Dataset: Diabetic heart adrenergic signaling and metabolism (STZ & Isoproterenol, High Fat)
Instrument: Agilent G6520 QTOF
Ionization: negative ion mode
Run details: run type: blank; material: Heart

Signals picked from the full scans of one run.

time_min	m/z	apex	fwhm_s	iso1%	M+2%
12.89	464.748	3.8e3	83	-	-
12.89	294.881	1.8e3	21	-	-
12.90	504.737	1.8e3	81	-	-
12.90	392.766	1.4e3	77	-	-
12.90	270.826	1.4e3	17	-	-
12.92	114.973	1.6e3	78	-	-
12.94	194.036	4.8e3	18	-	-
12.94	398.776	3.3e3	73	-	-
12.94	540.683	1.4e3	48	-	-
12.95	206.902	2.6e3	105	-	-
12.95	538.681	2.1e3	27	-	-
12.95	376.793	1.7e3	12	-	-
12.99	196.901	1.8e3	12	-	-
12.99	408.737	1.3e3	14	-	-
13.00	334.801	3.3e3	91	-	-
13.00	236.902	3.1e3	56	-	-
13.00	368.817	1.4e3	20	-	-
13.02	196.897	1.9e3	16	-	-
13.02	354.764	1.8e3	82	-	-
13.02	198.891	1.4e3	10	-	-
13.04	456.738	2.5e3	58	-	-
13.05	172.944	2.4e3	38	-	-
13.07	586.681	1.5e3	40	-	-
13.07	554.655	1.4e3	5	-	-
13.07	570.700	1.4e3	22	-	-
13.09	318.836	3.5e3	68	-	-
13.09	480.723	2.7e3	70	-	-
13.09	520.710	1.7e3	83	-	-
13.09	555.422	1.5e3	9	-	-
13.10	110.892	2.2e3	97	-	-
13.10	254.864	1.7e3	34	-	-
13.10	376.796	1.6e3	25	-	-
13.10	536.684	1.5e3	56	-	-
13.12	344.813	2.6e3	35	-	-
13.12	402.768	2.2e3	77	-	-
13.12	580.665	1.5e3	22	-	-
13.14	400.771	4.2e3	88	-	-
13.14	212.863	2.3e3	71	-	-
13.14	172.941	2.3e3	10	-	-
13.14	418.743	2.0e3	24	-	-
13.15	350.772	2.7e3	70	-	-
13.15	414.748	2.0e3	48	-	-
13.17	458.733	2.1e3	46	-	-
13.17	344.809	2.0e3	5	-	-
13.19	474.704	2.2e3	81	-	-
13.19	114.919	1.7e3	117	-	-
13.20	522.707	2.3e3	66	-	-
13.22	294.882	1.7e3	11	-	-
13.22	328.832	1.5e3	20	-	-
13.22	482.730	1.4e3	11	-	-
13.24	294.809	5.5e3	79	-	-
13.24	358.787	4.8e3	61	-	-
13.24	222.876	4.3e3	167	-	-
13.24	574.434	2.3e3	47	-	-
13.24	490.676	1.5e3	43	-	-
13.24	230.833	1.4e3	50	-	-
13.25	156.982	4.4e3	100	-	-
13.25	432.717	1.9e3	70	-	-
13.25	320.824	1.8e3	15	-	-
13.27	472.708	1.8e3	74	-	-
13.27	440.771	1.7e3	12	-	-
13.27	496.700	1.5e3	36	-	-
13.30	573.431	4.9e3	91	-	-
13.30	196.902	1.8e3	21	-	-
13.30	254.866	1.5e3	14	-	-
13.32	557.437	5.5e3	74	-	-
13.32	108.895	2.8e3	120	-	-
13.32	538.682	1.8e3	21	-	-
13.32	374.758	1.4e3	51	-	-
13.34	416.745	3.2e3	60	-	-
13.34	292.814	2.4e3	67	-	-
13.34	394.760	1.4e3	38	-	-
13.35	282.086	5.0e3	15	-	-
13.35	156.904	1.7e3	42	-	-
13.35	368.740	1.5e3	53	-	-
13.35	376.791	1.4e3	7	-	-
13.37	596.475	5.0e3	70	-	-
13.37	352.768	2.9e3	86	-	-
13.37	296.806	2.8e3	110	-	-
13.37	432.792	1.9e3	34	-	-
13.37	254.861	1.6e3	33	-	-
13.37	596.638	1.6e3	31	-	-
13.37	270.830	1.4e3	11	-	-
13.37	113.018	1.4e3	8	-	-
13.37	594.645	1.4e3	42	-	-
13.39	236.902	2.9e3	8	-	-
13.39	310.781	1.8e3	65	-	-
13.39	554.655	1.4e3	9	-	-
13.40	558.440	2.1e3	68	-	-
13.42	198.889	1.6e3	51	-	-
13.42	547.754	1.5e3	32	-	-
13.44	442.757	1.5e3	15	-	-
13.45	259.118	2.4e3	11	-	-
13.49	464.801	1.4e3	12	-	-
13.50	132.931	2.6e3	142	-	-
13.50	522.718	1.7e3	8	-	-
13.50	448.828	1.5e3	6	-	-
13.50	440.772	1.5e3	16	-	-
13.52	182.022	2.2e3	18	-	-
13.52	364.857	1.8e3	15	-	-
13.52	122.997	1.3e3	12	-	-
13.54	300.879	2.6e3	11	-	-
13.54	246.952	2.5e3	14	-	-
13.54	228.983	2.3e3	11	-	-
13.54	284.906	2.1e3	11	-	-
13.54	302.934	2.1e3	14	-	-
13.54	264.919	1.8e3	13	-	-
13.54	280.891	1.6e3	13	-	-
13.54	340.870	1.4e3	11	-	-
13.55	164.995	3.9e3	12	-	-
13.55	310.926	3.8e3	13	-	-
13.55	278.896	3.4e3	12	-	-
13.55	169.016	3.1e3	12	-	-
13.55	394.970	2.2e3	10	-	-
13.55	270.992	1.8e3	14	-	-
13.55	410.945	1.7e3	10	-	-
13.57	260.929	5.2e3	12	-	-
13.57	262.925	5.1e3	14	-	-
13.57	96.014	4.6e3	12	-	-
13.57	342.867	4.5e3	17	-	-
13.57	286.966	3.2e3	13	-	-
13.57	224.969	2.7e3	13	-	-
13.57	416.955	1.9e3	7	-	-
13.57	448.898	1.5e3	8	-	-
13.57	226.964	1.4e3	9	-	-
13.58	166.004	3.6e3	14	-	-
13.58	432.926	2.4e3	12	-	-
13.58	266.940	1.6e3	14	-	-
13.58	448.891	1.4e3	11	-	-
13.62	69.005	2.2e3	14	-	-
13.63	402.766	1.4e3	14	-	-
13.65	384.797	1.7e3	35	-	-
13.67	238.855	2.2e3	21	-	-
13.67	418.742	1.5e3	20	-	-
13.72	615.434	1.4e3	52	-	-
13.73	154.003	3.1e3	12	-	-
13.73	597.474	1.4e3	42	-	-
13.75	169.977	3.4e3	9	-	-
13.78	575.446	4.8e3	86	-	-
13.82	539.411	5.9e3	23	36	-
13.82	379.861	2.4e3	13	-	-
13.82	208.011	2.4e3	7	-	-
13.83	223.983	5.2e3	13	-	-
13.83	315.068	3.4e3	9	-	-
13.83	576.450	2.1e3	71	-	-
13.83	406.951	1.9e3	10	-	-
13.83	259.921	1.6e3	9	-	-
13.85	241.950	4.7e3	13	-	-
13.85	390.977	4.7e3	8	14	19
13.85	331.040	3.2e3	8	16	-
13.85	353.022	3.1e3	9	18	-
13.85	375.003	3.1e3	10	15	-
13.85	257.922	2.8e3	12	-	-
13.85	345.917	2.8e3	14	-	-
13.85	592.445	2.7e3	44	-	-
13.85	368.996	2.4e3	7	-	-
13.85	411.889	1.8e3	16	-	-
13.85	443.836	1.7e3	16	-	-
13.85	329.945	1.6e3	13	-	-
13.85	337.047	1.5e3	9	-	-
13.85	501.795	1.4e3	14	-	-
13.85	483.825	1.4e3	15	-	-
13.87	289.953	5.9e3	13	-	-
13.87	225.977	2.6e3	16	-	-
13.87	427.862	2.5e3	13	-	-
13.87	208.009	2.4e3	14	-	-
13.87	203.994	2.3e3	13	-	-
13.87	281.961	2.1e3	7	-	-
13.87	243.946	2.0e3	13	-	-
13.87	501.375	1.9e3	48	38	-
13.87	503.256	1.5e3	25	-	-
13.87	297.913	1.4e3	14	-	-
13.88	265.992	3.4e3	13	-	-
13.88	321.902	3.0e3	15	-	-
13.88	361.891	2.6e3	13	-	-
13.88	363.886	2.5e3	14	-	-
13.88	549.430	1.9e3	59	-	-
13.88	273.980	1.6e3	14	-	-
13.88	347.910	1.5e3	16	-	-
13.90	239.957	3.5e3	14	-	-
13.90	360.791	1.3e3	17	-	-
13.93	260.011	2.0e3	11	-	-
13.95	302.871	1.9e3	15	-	-
13.97	245.102	1.3e3	14	-	-
13.98	480.720	1.9e3	10	-	-
13.98	114.973	1.3e3	56	-	-
14.00	520.711	1.4e3	46	-	-
14.03	577.460	2.9e3	71	-	-
14.03	318.839	2.0e3	17	-	-
14.03	472.708	1.3e3	54	-	-
14.05	358.787	4.5e3	70	-	-
14.05	414.749	1.7e3	57	-	-
14.08	473.345	2.7e3	36	36	-
14.08	416.745	2.7e3	55	-	-
14.08	292.815	2.5e3	60	-	-
14.08	538.680	1.5e3	14	-	-
14.08	440.768	1.5e3	17	-	-
14.10	336.799	2.0e3	7	-	-
14.10	344.812	1.8e3	61	-	-
14.10	374.760	1.4e3	22	-	-
14.13	398.776	2.7e3	65	-	-
14.13	318.834	2.1e3	46	-	-
14.13	418.743	1.5e3	49	-	-
14.15	238.851	2.9e3	51	-	-
14.15	495.386	2.9e3	39	-	-
14.15	384.798	2.0e3	79	-	-
14.17	382.803	2.8e3	70	-	-
14.17	511.380	2.3e3	30	38	-
14.17	480.723	2.1e3	42	-	-
14.17	366.829	1.6e3	100	-	-
14.17	212.864	1.6e3	39	-	-
14.18	464.747	2.8e3	48	-	-
14.18	456.737	1.6e3	58	-	-
14.20	196.899	1.4e3	32	-	-
14.21	567.440	2.0e3	57	37	-
14.23	156.905	1.9e3	81	-	-
14.25	521.401	2.2e3	83	-	-
14.25	440.771	1.4e3	35	-	-
14.26	60.989	2.1e3	85	-	-
14.28	517.371	2.3e3	38	-	-
14.33	519.385	2.5e3	89	-	-
14.33	253.039	1.4e3	12	-	-
14.35	565.427	1.5e3	25	49	-
14.38	212.864	1.6e3	70	-	-
14.38	72.965	1.6e3	64	-	-
14.43	559.447	1.4e3	12	-	-
14.46	538.400	3.5e3	32	-	-
14.50	302.871	1.4e3	76	-	-
14.51	493.371	3.4e3	40	36	-
14.51	214.862	1.4e3	25	-	-
14.56	489.337	2.1e3	26	40	-
14.56	180.940	2.0e3	9	-	-
14.58	535.381	1.8e3	84	33	-
14.70	491.356	3.1e3	37	-	-
14.70	577.461	2.0e3	34	-	-
14.70	503.390	1.7e3	44	-	-
14.70	448.331	1.3e3	14	-	-
14.73	274.092	3.8e3	12	23	-
14.75	238.854	2.1e3	9	-	-
14.75	312.047	1.7e3	10	-	-
14.75	397.046	1.6e3	19	32	-
14.75	296.072	1.4e3	12	-	-
14.75	269.053	1.3e3	51	-	-
14.78	279.603	3.0e3	13	39	-
14.78	509.366	1.7e3	52	-	-
14.83	483.343	1.5e3	13	-	-
14.86	318.832	1.7e3	53	-	-
14.89	463.325	3.2e3	54	-	-
14.96	433.294	1.4e3	12	-	-
14.99	489.324	1.9e3	8	-	-
14.99	300.004	1.4e3	41	-	-
15.01	437.313	1.5e3	17	-	-
15.03	489.337	1.8e3	16	-	-
15.03	156.906	1.5e3	26	-	-
15.04	154.935	2.8e3	19	-	-
15.06	294.811	2.5e3	16	-	-
15.08	280.610	3.0e3	13	35	-
15.09	483.349	2.0e3	41	-	-
15.09	481.337	1.5e3	34	38	-
15.11	140.931	2.0e3	132	-	-
15.11	433.298	1.7e3	23	-	-
15.14	447.330	5.8e3	53	-	-
15.14	511.380	2.3e3	23	44	-
15.14	515.353	1.6e3	26	-	-
15.18	465.341	4.5e3	45	37	-
15.19	358.788	1.6e3	31	-	-
15.21	294.809	1.7e3	27	-	-
15.23	448.334	2.0e3	47	-	-
15.23	461.300	1.8e3	24	-	-
15.23	451.342	1.4e3	6	-	-
15.26	154.934	3.1e3	7	13	-
15.26	439.326	2.0e3	41	-	-
15.29	437.319	1.6e3	8	-	-
15.39	154.935	2.8e3	25	-	-
15.41	255.037	4.8e3	26	-	-
15.41	449.343	3.6e3	73	-	-
15.41	517.370	3.4e3	41	33	-
15.43	215.054	2.0e3	28	-	-
15.43	451.349	1.6e3	11	-	-
15.43	491.355	1.3e3	26	39	-
15.44	280.833	1.3e3	46	-	-
15.46	285.988	2.1e3	26	-	-
15.49	451.344	1.4e3	18	-	-
15.51	233.064	1.3e3	24	-	-
15.52	433.288	1.9e3	28	-	-
15.54	239.070	3.2e3	17	-	-
15.66	437.317	1.8e3	30	-	-
15.66	421.315	1.6e3	64	-	-
15.72	489.338	1.8e3	18	48	-
15.74	423.329	1.5e3	34	-	-
15.76	425.345	2.9e3	37	-	-
15.76	180.939	1.7e3	30	-	-
15.82	423.326	1.4e3	28	42	-
15.87	433.283	1.7e3	30	-	-
15.89	391.269	3.1e3	23	-	-
15.89	407.269	1.7e3	41	45	-
15.96	453.307	2.1e3	13	32	-
15.96	441.339	1.4e3	12	-	-
15.97	510.235	3.5e3	11	41	-
15.97	467.355	2.2e3	31	-	-
15.99	489.333	3.1e3	19	35	-
16.07	222.879	1.5e3	33	-	-
16.11	351.149	3.6e3	10	20	16
16.11	225.555	2.6e3	11	39	-
16.11	684.543	2.4e3	9	56	-
16.12	449.114	1.6e3	10	32	-
16.12	180.939	1.5e3	28	-	-
16.14	445.312	1.5e3	9	-	-
16.15	256.119	1.6e3	21	52	-
16.19	512.250	3.0e3	19	-	-
16.22	255.619	4.8e3	17	-	-
16.25	175.034	4.1e3	416	-	-
16.27	1081.992	1.7e3	13	102	-
16.30	140.003	2.2e3	14	-	-
16.50	154.934	3.8e3	19	-	-
16.50	507.206	2.1e3	15	-	-
16.55	365.253	2.8e3	18	-	-
16.64	828.963	1.4e3	225	-	-
16.77	441.116	1.4e3	45	-	-
16.80	258.998	1.6e3	14	31	-
16.88	807.964	2.2e3	546	-	-
16.97	260.867	1.4e3	9	-	-
17.17	116.954	2.0e3	45	-	-
17.40	952.421	1.4e3	13	46	-
17.41	603.939	1.3e3	93	-	-
17.50	709.918	1.7e3	851	-	-
17.53	489.259	1.5e3	58	-	-
17.56	136.928	1.8e3	60	-	-
17.58	263.616	2.3e3	13	-	-
17.60	528.245	2.1e3	30	-	-
17.63	258.908	1.5e3	70	-	-
17.68	172.948	5.9e3	147	-	-
17.70	433.278	2.1e3	95	39	-
17.73	154.937	4.9e3	72	-	-
17.73	487.266	2.1e3	150	39	59
17.75	232.913	4.5e3	50	17	17
17.75	286.898	1.4e3	50	-	-
17.75	407.261	1.4e3	12	-	-
17.78	217.072	2.0e3	6	-	-
17.80	472.934	3.5e3	8	20	-
17.80	484.939	3.0e3	9	23	-
17.80	468.964	2.6e3	13	-	-
17.80	456.959	2.3e3	8	-	-
17.80	488.914	1.6e3	8	-	-
17.81	740.963	4.4e3	15	28	18
17.81	422.937	2.2e3	17	-	-
17.81	424.940	2.0e3	15	-	-
17.83	724.989	2.8e3	18	34	-
17.83	756.937	2.4e3	12	30	-
17.83	527.002	2.3e3	18	-	-
17.83	432.997	2.1e3	21	-	-
17.83	542.976	1.5e3	14	41	-
17.85	734.953	5.8e3	48	-	-
17.85	384.973	4.5e3	14	-	-
17.85	534.989	3.0e3	16	28	-
17.85	531.984	2.0e3	13	-	-
17.86	347.991	3.4e3	16	31	-
17.86	865.018	2.3e3	11	62	-
17.86	689.515	2.1e3	16	43	-
17.86	227.972	1.9e3	11	-	-
17.86	251.968	1.4e3	20	-	-
17.86	304.994	1.3e3	34	-	-
17.86	722.974	1.3e3	49	-	-
17.86	700.504	1.3e3	35	-	-
17.88	846.042	3.6e3	12	56	-
17.88	145.090	2.3e3	49	-	-
17.88	707.994	1.5e3	10	-	-
17.90	824.060	5.4e3	11	63	-
17.90	1064.978	5.0e3	37	-	-
17.90	993.068	3.9e3	15	-	-
17.90	183.984	3.9e3	59	-	-
17.90	700.993	3.7e3	20	-	-
17.90	1086.958	3.4e3	15	40	-
17.90	1070.985	3.0e3	22	41	-
17.90	354.992	2.5e3	66	-	-
17.90	672.034	2.3e3	15	41	-
17.90	661.542	1.9e3	11	-	-
17.90	660.547	1.7e3	17	-	-
17.90	710.994	1.6e3	11	61	-
17.90	1019.542	1.4e3	13	-	-
17.91	203.093	5.5e3	51	-	-
17.91	241.037	4.4e3	30	-	-
17.91	835.050	3.7e3	11	58	-
17.91	243.019	3.4e3	10	-	-
17.91	854.027	2.7e3	12	64	-
17.91	139.995	2.4e3	49	-	-
17.91	125.981	2.4e3	51	-	-
17.91	567.066	2.2e3	9	-	-
17.91	225.010	2.1e3	13	-	-
17.91	989.571	1.8e3	9	-	-
17.91	196.993	1.4e3	10	-	-
17.91	197.999	1.3e3	12	-	-
17.93	268.999	3.4e3	13	-	-
17.93	213.011	3.2e3	39	-	-
17.93	143.074	2.4e3	41	-	-
17.93	210.994	2.3e3	15	-	-
17.93	254.988	2.3e3	6	-	-
17.93	692.014	2.3e3	31	51	-
17.93	168.963	2.2e3	13	-	-
17.93	1015.047	2.0e3	33	-	-
